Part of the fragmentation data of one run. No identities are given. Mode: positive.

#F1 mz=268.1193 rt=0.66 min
Peak m/z, relative abundance
94.039, 12
97.106, 15
100.991, 14
109.050, 14
119.034, 38
121.074, 14
124.008, 14
128.966, 17
136.062, 100
137.067, 22
149.087, 13
166.047, 12
224.874, 13
247.818, 13

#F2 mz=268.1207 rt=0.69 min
Peak m/z, relative abundance
108.960, 9
110.974, 9
112.957, 9
119.037, 39
120.054, 11
136.061, 100
136.087, 9
154.904, 9
157.105, 9
165.912, 8
179.008, 9
181.025, 9
200.022, 9
249.142, 10

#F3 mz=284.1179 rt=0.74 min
Peak m/z, relative abundance
92.866, 13
102.019, 11
110.055, 10
110.966, 10
120.958, 10
135.031, 60
136.029, 17
152.056, 100
153.038, 12
155.082, 11
167.079, 11
171.079, 12
209.011, 14
242.097, 11

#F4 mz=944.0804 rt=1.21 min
Peak m/z, relative abundance
299.953, 92
371.906, 87
417.051, 74
494.957, 100
497.926, 91
527.816, 75
547.984, 85
589.294, 81
603.025, 77
622.007, 92
698.939, 75
737.866, 77
851.090, 83
894.626, 79

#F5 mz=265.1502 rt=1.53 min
Peak m/z, relative abundance
60.035, 100
123.042, 93
156.045, 82
156.067, 98
163.004, 89
167.859, 84
173.098, 86
178.081, 86
179.093, 86
183.088, 95
198.083, 82
203.026, 89
203.071, 93
218.138, 82

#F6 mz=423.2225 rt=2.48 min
Peak m/z, relative abundance
111.043, 8
123.043, 18
139.039, 38
140.046, 10
147.043, 19
148.061, 8
207.095, 9
213.008, 7
213.058, 6
221.076, 8
223.094, 100
224.098, 12
225.109, 44
268.994, 7

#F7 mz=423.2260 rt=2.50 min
Peak m/z, relative abundance
123.044, 29
139.040, 39
140.041, 10
147.045, 18
148.049, 11
161.059, 14
165.054, 18
189.054, 10
207.094, 9
209.080, 11
223.095, 100
225.112, 24
241.139, 9
291.090, 20

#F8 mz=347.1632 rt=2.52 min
Peak m/z, relative abundance
107.087, 17
110.035, 40
111.044, 18
125.058, 38
126.067, 17
133.008, 17
139.040, 31
153.055, 76
154.062, 61
157.085, 19
169.060, 19
170.062, 21
185.083, 100
186.083, 22

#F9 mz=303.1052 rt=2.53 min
Peak m/z, relative abundance
94.040, 19
122.036, 57
123.040, 16
128.061, 17
137.059, 100
148.054, 12
151.033, 14
152.061, 40
153.072, 19
179.043, 14
181.063, 15
182.072, 21
186.068, 15
199.080, 12

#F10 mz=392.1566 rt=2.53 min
Peak m/z, relative abundance
119.046, 14
123.044, 36
147.093, 12
149.022, 18
151.038, 100
161.061, 15
165.053, 18
181.053, 15
189.052, 15
207.059, 15
217.085, 19
303.089, 37
314.145, 13
373.157, 12

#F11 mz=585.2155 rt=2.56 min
Peak m/z, relative abundance
123.045, 28
139.038, 100
165.054, 43
169.051, 21
199.068, 19
201.083, 18
219.022, 19
283.148, 28
285.175, 23
291.087, 26
309.096, 23
339.136, 25
383.162, 19
397.142, 17

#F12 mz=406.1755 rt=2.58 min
Peak m/z, relative abundance
119.050, 13
123.043, 30
139.037, 10
147.044, 21
151.038, 100
151.065, 11
165.054, 12
173.054, 16
179.066, 15
181.048, 17
189.049, 12
207.068, 11
303.086, 36
304.089, 13

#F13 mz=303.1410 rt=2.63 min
Peak m/z, relative abundance
94.041, 20
109.027, 7
121.063, 10
122.036, 67
137.060, 100
138.062, 23
152.061, 20
153.070, 18
165.070, 11
169.066, 10
181.065, 19
182.074, 15
209.063, 9
213.095, 6

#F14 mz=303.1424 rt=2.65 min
Peak m/z, relative abundance
94.042, 12
122.035, 62
123.038, 13
137.060, 100
138.061, 11
147.043, 7
151.052, 8
152.062, 26
153.069, 28
169.066, 15
177.074, 9
181.064, 18
198.064, 7
213.093, 7

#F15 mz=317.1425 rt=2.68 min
Peak m/z, relative abundance
95.051, 24
139.038, 30
161.058, 25
163.040, 27
166.058, 22
167.031, 23
178.062, 66
182.057, 100
191.074, 25
194.057, 32
195.067, 27
197.082, 33
199.022, 23
219.063, 24

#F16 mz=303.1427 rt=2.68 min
Peak m/z, relative abundance
94.041, 13
122.036, 67
137.060, 100
138.062, 12
141.070, 9
147.046, 7
152.063, 18
153.070, 16
169.066, 13
170.074, 10
181.066, 16
198.067, 9
213.091, 8
241.088, 14

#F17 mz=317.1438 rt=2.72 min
Peak m/z, relative abundance
133.032, 21
139.038, 22
147.042, 25
151.040, 27
152.047, 29
163.038, 23
166.063, 26
167.070, 26
178.060, 43
179.033, 65
182.058, 100
194.060, 79
197.081, 34
201.055, 24

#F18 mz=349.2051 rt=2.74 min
Peak m/z, relative abundance
110.037, 25
111.043, 19
125.059, 90
127.038, 28
139.040, 49
141.059, 9
153.055, 100
154.062, 71
155.067, 9
167.065, 11
170.062, 17
185.080, 100
186.083, 16
347.168, 10

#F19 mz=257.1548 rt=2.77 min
Peak m/z, relative abundance
51.059, 20
94.043, 25
103.056, 25
104.057, 18
105.067, 34
122.036, 40
124.052, 14
137.060, 100
156.166, 15
161.068, 21
163.077, 18
168.144, 15
177.076, 13
177.095, 17

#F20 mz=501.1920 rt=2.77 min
Peak m/z, relative abundance
137.062, 70
141.059, 31
165.066, 29
211.078, 33
212.085, 28
241.142, 100
243.147, 39
265.138, 36
271.092, 33
281.135, 28
283.149, 73
284.180, 31
301.087, 28
313.156, 37

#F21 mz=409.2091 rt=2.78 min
Peak m/z, relative abundance
98.974, 48
105.070, 58
109.024, 47
151.042, 64
152.105, 47
153.052, 84
163.085, 49
174.030, 47
179.088, 47
193.048, 47
209.078, 100
237.052, 47
283.154, 50
349.181, 70

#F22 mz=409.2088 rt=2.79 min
Peak m/z, relative abundance
109.026, 54
122.021, 46
124.037, 64
136.064, 100
140.005, 43
149.055, 49
151.089, 43
174.897, 43
184.078, 71
209.079, 97
223.092, 76
278.159, 63
353.008, 48
391.195, 43

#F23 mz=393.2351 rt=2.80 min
Peak m/z, relative abundance
62.908, 21
123.024, 17
137.100, 17
149.002, 19
149.023, 20
159.083, 21
179.083, 17
188.127, 18
200.120, 20
202.055, 18
209.077, 100
223.122, 20
238.137, 18
297.108, 23

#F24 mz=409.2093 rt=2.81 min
Peak m/z, relative abundance
103.054, 52
124.039, 100
125.002, 52
149.109, 55
151.038, 73
155.120, 50
219.100, 61
224.102, 57
241.142, 63
251.129, 61
278.165, 50
349.186, 61
407.184, 55
407.226, 59

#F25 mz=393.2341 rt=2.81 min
Peak m/z, relative abundance
106.043, 35
106.987, 34
109.066, 34
147.122, 40
149.021, 58
153.135, 35
167.075, 35
207.057, 49
209.077, 100
221.079, 44
225.055, 37
228.100, 35
300.102, 68
372.688, 40

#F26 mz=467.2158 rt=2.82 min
Peak m/z, relative abundance
181.051, 50
193.083, 25
223.099, 23
239.122, 24
251.123, 91
265.143, 47
267.118, 29
279.120, 48
281.097, 22
281.134, 51
282.135, 24
283.114, 26
283.152, 100
438.166, 22

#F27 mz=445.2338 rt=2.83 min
Peak m/z, relative abundance
119.086, 23
143.090, 19
145.100, 20
158.071, 19
159.080, 29
159.115, 22
173.131, 20
175.074, 32
187.112, 31
193.088, 41
199.113, 25
217.121, 19
247.133, 32
265.144, 100

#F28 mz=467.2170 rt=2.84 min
Peak m/z, relative abundance
181.048, 21
219.067, 17
225.113, 19
234.084, 17
243.094, 16
265.140, 23
267.121, 15
279.128, 16
280.129, 21
281.137, 62
283.120, 15
283.152, 100
449.177, 16
465.224, 18

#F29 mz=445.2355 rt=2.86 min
Peak m/z, relative abundance
123.083, 24
131.085, 24
145.102, 25
147.081, 40
158.072, 26
159.080, 28
172.086, 25
175.075, 49
187.111, 24
193.087, 48
199.111, 32
211.113, 29
247.133, 28
265.144, 100

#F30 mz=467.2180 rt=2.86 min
Peak m/z, relative abundance
167.071, 13
181.050, 15
234.088, 27
243.093, 12
251.122, 28
265.142, 27
267.121, 13
267.154, 16
279.121, 70
281.137, 54
283.113, 12
283.151, 100
284.154, 21
449.171, 40

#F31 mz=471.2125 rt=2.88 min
Peak m/z, relative abundance
95.048, 15
123.045, 17
137.062, 16
181.054, 16
185.038, 20
219.063, 20
232.071, 20
234.086, 57
265.142, 29
277.107, 14
283.116, 31
283.153, 100
284.152, 21
469.169, 15

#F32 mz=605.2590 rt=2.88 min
Peak m/z, relative abundance
193.083, 33
244.078, 32
249.112, 56
265.150, 100
279.117, 26
281.100, 30
283.113, 33
283.153, 39
323.141, 28
343.201, 35
345.157, 25
349.123, 26
351.172, 31
363.183, 25

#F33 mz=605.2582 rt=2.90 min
Peak m/z, relative abundance
123.042, 74
137.021, 65
193.088, 92
205.050, 58
229.050, 53
249.115, 100
265.142, 88
283.115, 57
307.111, 46
307.150, 71
323.153, 63
349.155, 66
443.162, 48
590.188, 46

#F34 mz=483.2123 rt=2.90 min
Peak m/z, relative abundance
137.060, 38
163.041, 13
217.120, 16
239.031, 14
249.111, 14
265.089, 13
281.135, 30
283.152, 28
295.115, 20
297.125, 21
297.165, 14
299.144, 31
323.152, 20
481.262, 100

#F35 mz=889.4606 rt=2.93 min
Peak m/z, relative abundance
159.080, 4
159.117, 3
175.074, 6
187.113, 3
193.085, 11
199.113, 4
201.123, 3
211.111, 3
217.123, 4
229.123, 3
235.135, 3
247.133, 22
265.143, 100
266.144, 10

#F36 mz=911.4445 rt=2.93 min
Peak m/z, relative abundance
107.067, 7
127.109, 6
181.127, 8
249.113, 13
250.110, 8
266.138, 8
317.116, 7
438.160, 6
458.662, 9
467.187, 100
468.192, 22
470.654, 6
579.159, 8
605.219, 11

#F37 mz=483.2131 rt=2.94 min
Peak m/z, relative abundance
175.074, 13
179.076, 10
190.044, 15
225.102, 21
265.139, 12
281.136, 32
283.154, 37
295.148, 12
296.152, 11
297.168, 16
299.144, 23
323.160, 15
481.210, 10
481.259, 100

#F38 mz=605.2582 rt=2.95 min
Peak m/z, relative abundance
215.140, 65
259.039, 49
265.147, 64
266.141, 60
282.084, 61
283.144, 49
297.169, 57
321.098, 100
323.146, 68
325.164, 50
351.157, 47
365.133, 53
397.124, 47
527.949, 50

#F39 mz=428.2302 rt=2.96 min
Peak m/z, relative abundance
124.995, 20
143.084, 20
154.091, 14
158.073, 32
166.069, 19
167.068, 25
170.136, 14
173.094, 21
184.072, 100
201.089, 28
210.122, 20
211.132, 15
225.108, 20
317.179, 14

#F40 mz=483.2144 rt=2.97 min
Peak m/z, relative abundance
107.046, 11
122.037, 9
137.058, 27
207.071, 10
225.112, 15
263.126, 14
265.095, 13
265.142, 10
267.158, 9
269.080, 13
281.135, 15
283.149, 15
285.110, 11
481.259, 100

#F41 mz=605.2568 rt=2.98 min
Peak m/z, relative abundance
169.098, 52
169.965, 55
181.054, 100
183.067, 70
213.064, 50
238.091, 57
251.128, 78
307.116, 54
309.130, 59
313.107, 54
321.140, 98
323.145, 52
324.148, 51
590.185, 71

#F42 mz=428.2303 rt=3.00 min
Peak m/z, relative abundance
104.108, 19
125.000, 35
131.079, 9
137.070, 12
173.097, 10
181.088, 10
184.073, 100
207.098, 10
233.115, 12
245.134, 9
251.132, 9
271.110, 12
410.197, 10
425.214, 9

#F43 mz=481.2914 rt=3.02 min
Peak m/z, relative abundance
122.035, 45
137.060, 100
151.076, 35
199.074, 38
239.069, 35
255.095, 37
265.085, 36
267.114, 44
267.158, 74
269.144, 38
271.106, 43
281.139, 73
282.145, 36
285.111, 67

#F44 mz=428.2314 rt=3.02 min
Peak m/z, relative abundance
115.056, 10
125.002, 40
166.064, 17
175.079, 16
179.059, 9
184.073, 100
185.075, 23
201.086, 12
225.107, 9
251.129, 11
258.107, 10
267.162, 10
279.149, 11
425.221, 9

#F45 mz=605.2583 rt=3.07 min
Peak m/z, relative abundance
235.060, 70
249.114, 61
267.157, 61
321.143, 64
323.147, 83
339.177, 55
353.192, 70
365.146, 56
367.173, 90
397.126, 100
443.158, 68
590.211, 70
591.188, 78
602.282, 57

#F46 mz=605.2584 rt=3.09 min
Peak m/z, relative abundance
123.046, 55
181.048, 45
211.075, 63
219.103, 47
238.095, 46
249.110, 100
309.132, 49
315.068, 46
321.135, 50
323.144, 69
339.179, 41
397.125, 75
445.180, 89
590.206, 58

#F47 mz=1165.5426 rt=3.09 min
Peak m/z, relative abundance
219.101, 3
233.117, 2
249.112, 100
250.116, 17
251.123, 4
267.123, 14
268.127, 3
417.156, 3

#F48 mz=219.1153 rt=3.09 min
Peak m/z, relative abundance
103.052, 19
115.055, 100
128.062, 63
129.069, 27
131.048, 42
141.071, 28
145.064, 29
157.063, 38
158.071, 29
170.069, 15
174.068, 56
186.066, 24
189.096, 15
201.088, 22

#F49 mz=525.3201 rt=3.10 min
Peak m/z, relative abundance
125.062, 15
151.035, 15
151.066, 16
167.072, 15
174.070, 18
181.050, 17
189.088, 34
195.102, 16
219.101, 100
220.101, 17
265.104, 14
265.139, 15
267.155, 20
349.168, 18

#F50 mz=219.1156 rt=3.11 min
Peak m/z, relative abundance
115.055, 66
128.062, 100
129.069, 62
131.048, 39
141.068, 20
145.063, 38
157.062, 25
158.073, 38
170.072, 19
173.056, 32
174.069, 51
175.066, 23
186.067, 23
189.088, 25

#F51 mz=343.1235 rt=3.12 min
Peak m/z, relative abundance
98.132, 19
105.032, 24
108.019, 24
110.035, 17
125.023, 27
133.904, 18
140.048, 30
153.057, 27
181.049, 100
182.052, 28
183.098, 19
259.122, 17
309.159, 20
341.190, 21

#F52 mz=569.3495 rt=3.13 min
Peak m/z, relative abundance
123.036, 26
137.062, 38
175.072, 23
181.050, 37
189.094, 25
219.102, 35
249.114, 24
267.160, 50
281.148, 29
311.151, 22
323.147, 100
325.161, 46
325.197, 55
363.141, 26

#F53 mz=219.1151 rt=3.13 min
Peak m/z, relative abundance
91.054, 29
103.054, 32
115.053, 100
127.057, 29
128.062, 67
129.069, 51
131.049, 67
145.065, 49
152.064, 32
157.064, 79
158.073, 44
173.057, 50
174.069, 50
189.093, 35

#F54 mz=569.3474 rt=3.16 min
Peak m/z, relative abundance
181.049, 100
265.141, 36
267.111, 38
281.137, 34
295.154, 41
307.099, 38
307.149, 74
308.150, 46
311.142, 40
311.184, 39
323.146, 88
323.184, 36
325.167, 41
567.268, 34

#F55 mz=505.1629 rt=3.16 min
Peak m/z, relative abundance
177.161, 27
181.045, 28
195.970, 22
231.098, 28
249.144, 22
251.084, 27
263.129, 38
265.143, 100
266.150, 23
267.161, 32
275.084, 26
279.118, 23
281.138, 30
293.137, 30

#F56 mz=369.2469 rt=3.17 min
Peak m/z, relative abundance
110.025, 20
117.084, 20
123.044, 25
148.050, 52
163.109, 27
167.080, 29
180.146, 21
204.135, 23
218.126, 35
236.139, 30
307.145, 21
351.210, 43
367.173, 69
367.209, 100

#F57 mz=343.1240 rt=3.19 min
Peak m/z, relative abundance
99.043, 9
105.066, 9
108.018, 7
110.035, 9
111.077, 11
121.067, 7
125.059, 9
137.059, 10
138.033, 13
140.046, 21
153.053, 10
181.049, 100
182.049, 20
201.005, 7

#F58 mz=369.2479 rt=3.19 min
Peak m/z, relative abundance
111.096, 26
136.051, 37
137.163, 18
148.050, 70
149.056, 36
161.098, 19
190.135, 18
209.223, 21
218.131, 78
236.140, 77
291.157, 23
351.221, 26
367.173, 63
367.209, 100

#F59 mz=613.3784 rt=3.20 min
Peak m/z, relative abundance
145.067, 33
181.048, 100
267.156, 55
301.126, 37
309.166, 33
341.200, 33
351.182, 39
353.196, 90
367.171, 48
367.207, 46
368.170, 35
368.204, 41
369.225, 61
370.223, 39

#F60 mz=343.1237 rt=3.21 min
Peak m/z, relative abundance
105.031, 6
108.017, 6
109.021, 9
110.036, 14
125.025, 8
125.059, 7
137.024, 8
138.031, 9
140.046, 21
181.050, 100
182.056, 11
221.059, 6
225.105, 6
267.151, 9

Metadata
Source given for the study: LapTop
Mass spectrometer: maXis
Study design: 47 runs from 96-well plate positions, measured on a maXis instrument.
Data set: LapTop v2
Accession: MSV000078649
